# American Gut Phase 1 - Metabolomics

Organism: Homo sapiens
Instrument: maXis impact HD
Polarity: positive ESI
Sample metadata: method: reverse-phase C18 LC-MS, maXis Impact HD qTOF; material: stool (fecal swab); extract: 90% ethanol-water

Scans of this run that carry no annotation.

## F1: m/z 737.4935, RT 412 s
735.4878;1.00 737.4941;0.11

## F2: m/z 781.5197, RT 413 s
779.5131;1.00 781.5187;0.10

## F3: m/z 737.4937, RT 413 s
735.4873;1.00 737.4937;0.11

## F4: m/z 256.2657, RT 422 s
256.2626;1.00 81.0707;0.15 88.0785;0.11 102.0935;0.09 218.8576;0.07 123.0836;0.06 178.1158;0.05 220.8781;0.05 223.1790;0.05 230.2454;0.05 185.1491;0.04

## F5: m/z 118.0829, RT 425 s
118.0871;1.00 117.0700;0.04

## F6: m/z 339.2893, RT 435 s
339.2929;1.00 98.1074;0.10 143.0502;0.10 95.0858;0.08 337.3167;0.08 125.0944;0.08 337.3569;0.08 81.0707;0.07 337.0894;0.07 83.0842;0.06 267.1123;0.06 126.0979;0.05 153.0616;0.05 205.1994;0.05

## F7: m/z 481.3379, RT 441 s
283.2623;1.00 133.0851;0.29 89.0593;0.25 284.2673;0.25 177.1118;0.19 479.3304;0.08 145.0990;0.08 109.1031;0.05 221.1375;0.05 87.0451;0.05 90.0623;0.05 239.2309;0.05 479.3944;0.04

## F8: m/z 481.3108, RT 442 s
481.3075;1.00 283.2641;0.78 284.2674;0.16 133.0869;0.16 89.0592;0.15 177.1125;0.10 95.0864;0.04

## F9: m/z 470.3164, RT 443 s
283.2644;1.00 284.2688;0.24 89.0600;0.21 470.3212;0.18 239.2415;0.10 83.0869;0.09 166.0865;0.06 215.1231;0.05 467.2939;0.05 285.2729;0.05 81.0527;0.04 97.1003;0.04 266.1717;0.04 277.1320;0.04 283.3436;0.04

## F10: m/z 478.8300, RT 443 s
283.2640;1.00 284.2667;0.17 89.0604;0.14 133.0871;0.14 177.1133;0.11 239.2399;0.09 109.1028;0.06 470.3134;0.06

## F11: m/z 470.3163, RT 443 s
283.2619;1.00 284.2648;0.16 239.2374;0.09 81.0731;0.08 177.1123;0.07 377.2153;0.07 133.0877;0.06 89.0601;0.05 210.1124;0.05 144.0758;0.04

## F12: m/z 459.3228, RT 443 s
283.2641;1.00 89.0598;0.26 284.2680;0.21 133.0854;0.20 177.1143;0.09 457.3488;0.09 239.2387;0.04 285.2700;0.04 131.0706;0.04

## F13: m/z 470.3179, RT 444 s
283.2631;1.00 284.2684;0.27 470.3169;0.20 133.0870;0.10 89.0595;0.08 239.2377;0.08 188.1023;0.07 96.0917;0.06 285.2729;0.06 85.1001;0.05

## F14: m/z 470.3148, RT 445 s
283.2610;1.00 284.2682;0.31 133.0871;0.16 89.0590;0.09 470.3158;0.08 166.0889;0.08 144.0784;0.07 188.0988;0.05 239.2543;0.05 201.1901;0.05 177.1076;0.05 397.2530;0.05 109.0991;0.04 453.3906;0.04

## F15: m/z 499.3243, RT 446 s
499.3240;1.00 283.2632;0.27 89.0610;0.04 284.2663;0.04 144.0788;0.04 133.0860;0.04 171.1379;0.03 177.1141;0.03 255.2303;0.02 321.2796;0.02 497.3457;0.02 239.2425;0.02 372.8788;0.02 188.1009;0.02 88.0488;0.01 103.0426;0.01 496.3320;0.01 496.8242;0.01 95.0845;0.01 261.2591;0.01 404.0263;0.01 227.1844;0.01 497.7902;0.01 178.1267;0.01 497.2514;0.01 138.1324;0.01 199.1643;0.01 375.1544;0.01

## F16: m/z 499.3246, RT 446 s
499.3234;1.00 283.2647;0.20 497.3530;0.06 89.0594;0.04 199.1703;0.03 124.0838;0.03 187.1131;0.02 171.1376;0.02 338.1184;0.02 411.3120;0.02 379.2116;0.02 357.2858;0.02 349.2443;0.02 363.1829;0.02 133.0829;0.02 155.1458;0.02 481.2946;0.02 492.8280;0.02 333.1926;0.02 95.0826;0.02 177.1609;0.02 271.2459;0.02 108.0426;0.01 227.2044;0.01 284.2501;0.01 271.9492;0.01 441.3303;0.01 166.0905;0.01

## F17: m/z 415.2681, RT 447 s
283.2622;1.00 133.0844;0.27 284.2690;0.20 412.7627;0.18 89.0615;0.17 415.2680;0.15 81.9154;0.12 413.2690;0.11 201.0927;0.10 229.0155;0.09 170.1167;0.09 217.0857;0.09 236.2374;0.09 271.1803;0.09 327.1977;0.08 207.0533;0.08 175.1152;0.08 81.0708;0.08 98.1058;0.08 254.1984;0.08 204.0207;0.07 350.2614;0.07 144.0952;0.07 239.2411;0.07 309.1985;0.07 340.7953;0.07 85.0997;0.06 154.0996;0.06

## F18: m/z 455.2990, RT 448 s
455.2987;1.00 283.2674;0.20 199.1629;0.09 131.0711;0.08 240.1082;0.07 284.2691;0.07 228.2091;0.06 415.2559;0.06 134.0881;0.06 453.3150;0.06 218.1037;0.06 334.0995;0.06 107.0668;0.05 175.1544;0.05 334.2838;0.05 137.1268;0.05 154.0778;0.05 89.0609;0.05 427.2676;0.05 377.2141;0.05 251.0802;0.04 161.1201;0.04 244.0441;0.04

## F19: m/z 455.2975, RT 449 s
455.3007;1.00 283.2615;0.12 453.4226;0.12 178.9497;0.09 143.1111;0.08 199.1661;0.07 206.2052;0.07 265.2015;0.06 199.1316;0.06 139.1179;0.05 438.4035;0.05 453.3327;0.05 157.1178;0.05 452.3737;0.05 164.1519;0.05 174.1351;0.05 215.1358;0.05 135.1136;0.04 203.1799;0.04 196.0876;0.04 349.2917;0.04 414.7467;0.04 277.1006;0.04 171.1298;0.04 189.0452;0.03 438.3126;0.03

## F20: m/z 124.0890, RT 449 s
124.0889;1.00 81.0718;0.07

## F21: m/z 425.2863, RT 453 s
425.2855;1.00 229.2094;0.09 283.2733;0.08 165.1601;0.06 86.9908;0.06 195.1173;0.06 124.0779;0.05 381.3024;0.05 184.0760;0.05 198.0745;0.04 97.0655;0.04 368.2881;0.04 117.0856;0.04 135.1182;0.04 423.3492;0.03

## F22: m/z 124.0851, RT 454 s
124.0873;1.00 115.9658;0.11

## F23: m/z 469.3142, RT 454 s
469.3165;1.00 126.0260;0.04 299.2708;0.04 315.2766;0.04 369.9731;0.04 349.3260;0.04 406.3164;0.03 467.4332;0.03 467.3766;0.03 411.2890;0.02 149.1303;0.02 149.0586;0.02 240.9951;0.02 98.9842;0.02 133.0859;0.02 283.2572;0.02 309.2800;0.02 379.1841;0.02 402.8795;0.02 235.9998;0.02 385.8138;0.02 356.1608;0.02 310.2787;0.02 394.9359;0.02 284.2668;0.01 454.2487;0.01

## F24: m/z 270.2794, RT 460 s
270.2824;1.00 141.1145;0.03 186.1224;0.03 229.2178;0.02

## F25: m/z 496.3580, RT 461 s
283.2630;1.00 477.3792;0.21 478.3922;0.13 210.1214;0.08 284.2663;0.07 373.7224;0.07 494.4077;0.06 117.0918;0.06 493.5404;0.06 221.1291;0.06 283.1722;0.05 127.1519;0.05 285.2711;0.05 479.4096;0.05 485.8422;0.05 290.1694;0.05 322.2424;0.05 188.1510;0.04 188.1024;0.04

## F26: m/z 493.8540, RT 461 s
283.2639;1.00 477.3836;0.29 284.2682;0.29 322.7385;0.10 133.0831;0.09 486.3517;0.08 256.2446;0.07 393.3546;0.07 283.2152;0.06 89.0622;0.05 279.2063;0.05 322.2414;0.05 344.0190;0.05 384.7324;0.05 283.1718;0.05 328.1918;0.05 175.1371;0.05 467.2534;0.05 97.1054;0.05 341.3077;0.05 485.2994;0.05 276.1501;0.04 285.2709;0.04 141.1214;0.04 208.1359;0.04 362.2207;0.04 433.4426;0.04

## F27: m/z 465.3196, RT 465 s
465.3134;1.00 405.3022;0.28 166.0922;0.10 324.1375;0.10 151.0948;0.09 339.2694;0.09 463.2238;0.09 227.1985;0.08 153.0897;0.08 369.2165;0.08 267.0004;0.07 283.2678;0.07 463.2803;0.07 241.1925;0.07 313.2779;0.07 133.0942;0.07 407.3009;0.06 311.2998;0.06 345.2816;0.06 366.9932;0.05 405.6785;0.05 161.1440;0.05 347.2280;0.04 362.1898;0.04 402.3015;0.04 437.7172;0.04

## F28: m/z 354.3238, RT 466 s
331.3033;1.00 75.0265;0.21 77.0065;0.16 247.1682;0.13 123.1183;0.12 99.0644;0.10 352.3177;0.09 95.0855;0.09 145.1044;0.09 193.0693;0.09 192.9644;0.09 332.3014;0.09 284.2577;0.08 324.2233;0.08 131.0910;0.08 313.2723;0.08 111.0581;0.08 218.8698;0.08 314.2950;0.08 129.1415;0.07 146.1053;0.07 101.0437;0.07 129.0750;0.07 331.2616;0.07 189.1630;0.07 295.2631;0.07 313.2951;0.07 164.1613;0.06

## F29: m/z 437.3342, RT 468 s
98.9849;1.00 435.2946;0.39 381.3723;0.23 358.2412;0.22 170.9521;0.21 109.1015;0.19 180.9960;0.19 316.2281;0.19 435.1525;0.19 171.1396;0.16 435.1961;0.16 421.3559;0.15 216.0950;0.13 240.2329;0.13 405.4629;0.13 205.8211;0.10 377.8583;0.10 378.8675;0.10 379.2707;0.10 435.2307;0.10

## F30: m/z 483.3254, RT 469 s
481.3517;1.00 480.3803;0.04

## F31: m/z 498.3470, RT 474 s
311.2951;1.00 89.0608;0.41 498.3477;0.39 133.0883;0.30 177.1190;0.20 312.2942;0.20 495.3167;0.14 495.8145;0.11 491.9527;0.09 85.1041;0.09 228.2200;0.09 178.1095;0.08 221.0277;0.08 136.1087;0.07 311.3880;0.07 211.8231;0.07 481.3506;0.07 327.1946;0.07 87.0474;0.06 148.0012;0.06 284.2608;0.06 289.1358;0.06 496.3247;0.06 172.0445;0.06 371.2286;0.06 421.2276;0.06 194.1141;0.06 197.1294;0.06

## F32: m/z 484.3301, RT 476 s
311.2947;1.00 312.2972;0.16 171.1375;0.11 254.1428;0.11 89.0610;0.10 188.1029;0.08 313.2706;0.07 86.1053;0.06 83.0907;0.06 265.2425;0.06 321.8545;0.05 113.1345;0.05 81.0721;0.05 235.1235;0.05 375.1966;0.05 227.2001;0.05 351.1994;0.05 177.1257;0.04 310.2607;0.04 111.1194;0.04 127.1452;0.04 144.0794;0.04 482.2601;0.04 133.0890;0.04 196.1359;0.04 329.6957;0.04 340.2153;0.04 482.4027;0.04

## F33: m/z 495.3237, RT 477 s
495.3227;1.00 311.2948;0.47 89.0607;0.07 312.2998;0.06 177.1131;0.06 133.0859;0.06 155.1015;0.03 313.3034;0.02

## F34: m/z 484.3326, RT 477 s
311.2951;1.00 312.2991;0.27 95.0853;0.05 267.2657;0.05 133.0860;0.04

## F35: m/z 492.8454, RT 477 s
311.2950;1.00 312.2978;0.15 133.0840;0.12 267.2698;0.07 124.0849;0.05 313.3056;0.05 89.0619;0.05 97.1003;0.04

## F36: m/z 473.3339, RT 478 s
311.2946;1.00 133.0858;0.28 89.0606;0.23 312.2986;0.18 177.1099;0.12 267.2646;0.07 471.3319;0.07 221.1333;0.05

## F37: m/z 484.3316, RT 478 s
311.2939;1.00 312.2968;0.36 481.2706;0.15 133.0824;0.13 311.2563;0.11 89.0581;0.09 467.3493;0.08 482.3571;0.08 102.0975;0.08 151.1531;0.08 188.1008;0.08 210.1236;0.07 209.1908;0.07 166.0773;0.07 481.3747;0.07 267.2668;0.07 153.1571;0.06 148.9202;0.06 85.1028;0.06 313.2630;0.06 173.1561;0.06 221.1341;0.06 319.1366;0.06 328.1382;0.06 109.1022;0.05 185.1312;0.05 465.3683;0.05 374.8384;0.05

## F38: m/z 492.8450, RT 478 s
311.2927;1.00 312.3019;0.28 133.0856;0.27 297.2800;0.13 89.0606;0.11 450.3064;0.07 98.9862;0.06 137.1314;0.06 469.3095;0.06 484.8412;0.06 200.1766;0.05 484.3466;0.05 199.1665;0.05 387.3683;0.05 419.4235;0.05 97.0982;0.05 117.0939;0.05 313.3007;0.05 161.1206;0.04 435.3893;0.04

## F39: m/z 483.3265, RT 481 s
483.3312;1.00 311.2966;0.29 312.2944;0.10 115.1126;0.07 231.1964;0.05 89.0548;0.05 123.0891;0.04 338.1958;0.04 133.0880;0.04 240.1477;0.04 311.2185;0.04 333.1915;0.04 481.3611;0.03 429.2815;0.03 466.3821;0.03 472.7990;0.03 117.0897;0.03 289.0741;0.03 130.0793;0.03 481.3224;0.03 162.9115;0.03 271.2068;0.03 313.2538;0.03 464.4036;0.03 165.0930;0.02 463.3977;0.02

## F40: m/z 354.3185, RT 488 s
331.3042;1.00 354.3202;0.62 77.0038;0.23 295.2820;0.23 313.2916;0.22 147.0806;0.15 332.3033;0.15 313.2581;0.13 184.0787;0.12 75.0275;0.12 78.0111;0.12 193.1336;0.12 287.1973;0.11 133.1039;0.11 120.0524;0.10 264.2610;0.10 333.2928;0.09 111.0609;0.09 133.0670;0.09 127.0973;0.08 95.0172;0.08 314.2954;0.08 332.6946;0.08 333.8460;0.08 334.7281;0.08 99.0569;0.07 117.0748;0.07 112.0581;0.07

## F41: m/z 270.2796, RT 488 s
270.2812;1.00 83.0883;0.09 85.1031;0.07 201.1638;0.04 97.1035;0.04 140.1441;0.04 216.8710;0.03 109.0918;0.03 196.1926;0.03 85.0848;0.02

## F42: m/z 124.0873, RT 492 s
124.0872;1.00 83.0619;0.10

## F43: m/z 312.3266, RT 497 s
312.3280;1.00 270.2761;0.11 97.0987;0.10 131.0849;0.10 107.0851;0.08 280.2357;0.08 285.1578;0.07 265.0125;0.07 251.1495;0.06 310.3214;0.05

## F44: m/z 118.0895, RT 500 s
118.0861;1.00 117.4999;0.09 118.3446;0.06

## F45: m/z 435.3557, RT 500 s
98.9843;1.00 213.0091;0.22 433.2950;0.15 134.9998;0.08 166.1131;0.07 198.9864;0.07 433.2124;0.07 100.9872;0.07 113.1343;0.07 297.1046;0.07 208.1175;0.06 294.0508;0.06 214.9846;0.05 248.0761;0.05 267.0864;0.05 433.1324;0.05 311.2836;0.05 340.1146;0.05 251.0695;0.05 267.1727;0.05 198.0197;0.04 421.3542;0.04

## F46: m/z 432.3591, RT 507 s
191.1071;1.00 432.3616;0.87 98.9833;0.43 179.0019;0.41 430.3711;0.31 109.1008;0.27 164.0853;0.25 152.0848;0.24 213.0051;0.22 192.1062;0.21 189.0916;0.17 164.9884;0.17 190.9026;0.15 194.9877;0.14 108.0493;0.11 175.1172;0.11 227.1967;0.10 221.1134;0.10 128.1184;0.09 153.0913;0.09 167.0747;0.09 415.2212;0.09 179.1051;0.09 383.1831;0.09 430.2727;0.09 89.0568;0.08 127.1090;0.08 137.1304;0.08

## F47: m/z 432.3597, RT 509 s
98.9834;1.00 432.3547;0.64 191.1068;0.57 179.0023;0.24 213.0113;0.21 110.1047;0.16 326.1590;0.13 194.9964;0.11 414.3532;0.11 189.0918;0.10 207.0283;0.09 149.0973;0.09 181.0061;0.09 190.0988;0.09 429.2737;0.09 171.1155;0.09 83.0837;0.08 198.9978;0.08 192.0843;0.08 197.0133;0.07 283.2616;0.07 89.0585;0.07 274.0284;0.07 192.1063;0.07 430.3015;0.07 109.1022;0.06 430.3622;0.06 164.0781;0.06

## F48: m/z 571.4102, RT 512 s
569.4012;1.00 81.0313;0.21 231.1903;0.17 571.4160;0.16 115.1087;0.15 175.1317;0.15 173.1569;0.14 214.1621;0.13 117.0929;0.11 301.7379;0.10 557.2126;0.08 569.5533;0.07 116.1119;0.07 185.1336;0.07 235.1720;0.07 568.3969;0.07 347.2801;0.06 118.0923;0.06 551.5551;0.06 212.1759;0.06 165.1129;0.06 275.9607;0.06 463.3694;0.06 136.1053;0.06 544.3971;0.06 244.1723;0.05 315.2322;0.05 568.4554;0.05

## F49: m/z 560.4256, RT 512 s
557.4371;1.00 558.4370;0.47 117.0898;0.29 175.1338;0.18 86.0625;0.12 311.2940;0.11 157.1230;0.07 245.2536;0.07 339.3235;0.06 557.9348;0.06 133.0892;0.06 97.0977;0.06 116.0675;0.06 186.1220;0.06 160.1189;0.05 173.1478;0.05 117.0536;0.05 558.3336;0.05 243.1107;0.05 556.9024;0.05 115.1121;0.05 497.4027;0.05 174.1299;0.04 166.0885;0.04 313.1719;0.04 84.0575;0.04 88.0474;0.04 219.1009;0.04

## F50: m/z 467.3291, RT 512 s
467.3339;1.00 463.8883;0.13 228.2031;0.12 436.2279;0.10 265.1653;0.09 239.0893;0.08 177.0892;0.08 270.7930;0.07 123.1192;0.07 89.0568;0.06 171.0296;0.06 133.0895;0.05 345.1512;0.05 453.3531;0.05 139.0359;0.05

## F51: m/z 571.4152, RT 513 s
569.4029;1.00 173.1557;0.17 214.1574;0.16 571.4142;0.14 231.2026;0.11 81.0320;0.08 117.0971;0.07 551.4141;0.07 243.1742;0.07 372.2509;0.06 87.0466;0.06 272.2090;0.06 569.3061;0.05 233.1731;0.05 337.3149;0.04 177.1703;0.04 186.1021;0.04 568.5909;0.04 114.9859;0.04
